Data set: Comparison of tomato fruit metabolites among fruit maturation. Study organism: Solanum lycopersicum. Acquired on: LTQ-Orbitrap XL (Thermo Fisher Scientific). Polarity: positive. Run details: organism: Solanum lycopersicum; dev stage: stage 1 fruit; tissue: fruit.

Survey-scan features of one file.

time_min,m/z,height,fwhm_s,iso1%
72.84,546.278,9.4e4,1524,-
73.82,235.176,5.1e4,8,-
74.08,235.184,3.8e4,18,-
74.85,235.185,4.0e4,46,-
75.19,279.159,4.1e4,26,19
75.22,391.284,3.3e5,28,28
75.22,235.184,4.0e4,6,-
75.26,149.023,9.7e4,28,-
75.46,111.020,5.1e4,849,-
75.46,235.176,3.9e4,14,-
76.53,470.420,1.2e5,26,30
76.63,235.184,5.2e4,79,10
77.23,235.177,4.2e4,32,-
78.46,235.184,4.5e4,10,-
78.49,284.018,6.4e4,854,-
78.76,235.185,3.9e4,12,-
78.80,399.347,6.5e4,86,28
78.86,282.021,6.8e4,841,-
78.97,144.982,1.5e5,370,-
80.40,144.982,1.5e5,84,-
81.40,235.184,4.1e4,82,-
81.50,503.334,4.5e4,554,-
81.67,144.982,1.7e5,35,-
81.67,547.360,4.8e4,631,-
81.67,517.350,4.0e4,575,-
81.98,144.982,1.5e5,18,-
82.80,459.308,3.9e4,605,-
82.93,427.378,6.1e4,22,27
82.97,561.376,4.1e4,618,-
83.00,144.982,1.9e5,53,-
83.34,591.387,4.4e4,622,-
83.82,144.982,2.3e5,47,-
84.05,144.982,2.6e5,38,-
84.05,146.980,1.1e5,511,-
84.48,144.982,2.4e5,42,-
85.61,235.184,3.9e4,16,-
85.71,144.982,2.2e5,33,-
85.90,850.251,5.9e4,14,66
86.52,235.185,3.9e4,10,-
86.65,144.982,2.0e5,27,-
